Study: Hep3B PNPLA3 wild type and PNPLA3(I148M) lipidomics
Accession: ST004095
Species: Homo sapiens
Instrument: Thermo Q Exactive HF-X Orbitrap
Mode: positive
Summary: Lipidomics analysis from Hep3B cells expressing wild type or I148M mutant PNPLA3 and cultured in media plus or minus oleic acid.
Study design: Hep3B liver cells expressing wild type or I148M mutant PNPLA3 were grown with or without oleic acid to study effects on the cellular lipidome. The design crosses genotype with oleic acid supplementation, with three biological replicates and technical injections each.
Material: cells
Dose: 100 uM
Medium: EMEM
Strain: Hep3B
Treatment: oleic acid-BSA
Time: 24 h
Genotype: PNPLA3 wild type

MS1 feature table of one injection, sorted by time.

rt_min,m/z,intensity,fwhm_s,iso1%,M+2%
1.63,371.3264,6.2e5,8,25,-
1.66,301.1407,5.8e6,10,17,2
1.66,324.2166,3.1e6,11,21,2
1.66,342.1672,1.4e6,10,23,3
1.66,317.1146,1.4e6,10,-,-
1.66,579.2924,1.0e6,9,36,7
1.66,323.1962,6.6e5,11,20,-
1.66,378.3210,5.8e5,10,19,-
1.67,316.3207,6.2e5,12,23,-
1.70,344.3156,2.3e6,8,22,-
1.73,468.3082,1.5e6,9,28,5
1.78,568.3394,9.9e5,10,35,8
1.80,468.3891,9.4e5,49,26,-
1.81,512.4154,1.3e6,49,30,-
1.81,526.2925,1.1e6,7,29,6
1.83,732.5463,6.9e5,45,41,-
1.86,544.3394,1.5e6,12,32,7
1.89,494.3238,3.3e6,13,28,5
1.91,332.3308,2.2e6,12,25,3
1.91,502.2924,1.4e6,6,23,5
1.91,520.3394,8.9e5,18,29,7
1.92,258.2789,6.0e5,8,18,-
2.02,282.2789,8.0e6,6,19,2
2.02,300.2894,7.9e6,6,20,2
2.07,790.5880,6.2e5,57,40,-
2.08,482.3239,1.7e6,9,26,4
2.10,316.2843,8.8e5,12,20,-
2.13,326.3778,1.0e6,14,25,-
2.18,330.3363,9.8e5,11,24,-
2.22,339.2891,8.7e5,7,21,-
2.24,702.5356,1.3e6,102,-,-
2.25,302.3051,1.2e6,13,20,-
2.42,402.3573,4.4e6,6,24,4
2.46,688.5198,1.1e6,29,35,10
2.47,394.3523,7.9e5,28,22,-
2.47,283.2628,6.3e5,10,22,-
2.49,400.3416,4.2e6,8,25,-
2.49,644.4935,1.5e6,26,40,11
2.50,482.4047,1.9e6,46,30,-
2.50,438.3784,1.2e6,35,25,-
2.50,350.3260,9.1e5,21,25,-
2.50,527.4343,7.6e5,48,-,-
2.50,311.2553,6.8e5,19,22,-
2.52,600.4673,2.1e6,17,34,9
2.55,556.4412,2.8e6,16,34,7
2.58,518.3213,3.8e6,9,28,-
2.58,512.4152,3.3e6,16,33,6
2.59,339.2888,7.3e5,7,-,-
2.59,428.3727,6.6e5,6,43,-
2.59,286.3100,6.4e5,11,20,-
2.61,454.2922,3.8e6,7,24,4
2.63,468.3889,3.2e6,14,25,-
2.64,398.3623,2.3e6,6,23,-
2.64,628.4988,1.2e6,105,44,14
2.64,760.5778,6.2e5,50,-,-
2.67,424.3626,2.3e6,15,23,71
2.67,407.3359,5.4e5,14,20,-
2.69,716.5510,7.5e5,73,-,-
2.70,469.3130,3.3e6,15,25,-
2.70,380.3366,1.7e6,14,26,-
2.70,672.5248,1.1e6,58,49,-
2.70,492.3888,9.1e5,15,36,-
2.70,681.3423,6.3e5,20,-,-
2.70,550.3745,5.5e5,8,-,-
2.72,551.3805,7.1e6,8,29,6
2.72,363.3099,1.1e6,14,29,-
2.72,567.3546,6.1e5,8,26,-
2.73,544.3367,2.2e6,10,25,7
2.73,532.9773,5.9e5,10,-,-
2.75,336.3104,7.3e5,12,29,-
2.75,319.2839,6.0e5,7,-,-
2.75,525.8585,5.7e5,11,-,-
2.76,486.3456,1.0e6,7,-,-
2.76,509.3341,7.3e5,6,23,-
2.78,360.3620,1.1e6,14,26,-
2.79,542.4409,3.3e6,6,33,7
2.82,529.3605,8.3e5,13,37,17
2.87,420.3318,6.4e5,8,23,-
2.92,654.3314,1.5e6,11,39,8
2.92,637.3048,1.3e6,11,42,7
2.94,376.2631,1.4e6,11,31,5
3.03,480.3446,1.8e6,12,29,-
3.05,386.3625,9.1e5,7,27,-
3.06,570.4567,2.0e6,81,34,7
3.15,482.3605,1.6e6,13,26,6
3.19,510.3552,5.4e6,11,29,5
3.19,408.2928,3.9e6,10,26,3
3.19,470.2145,1.2e6,11,27,47
3.29,358.3676,1.9e6,11,24,3
3.29,536.3707,5.6e5,13,-,-
3.45,554.1758,1.2e6,7,45,34
3.45,371.1011,7.8e5,7,29,14
3.67,382.3101,1.0e6,11,35,-
3.68,430.3889,3.9e6,7,28,4
3.68,716.5512,9.1e5,72,-,-
3.73,672.5252,1.5e6,24,38,11
3.75,311.2942,5.4e5,12,17,-
3.79,628.4991,2.1e6,23,36,7
3.79,650.4387,2.1e6,31,-,-
3.81,374.3627,8.2e5,9,23,-
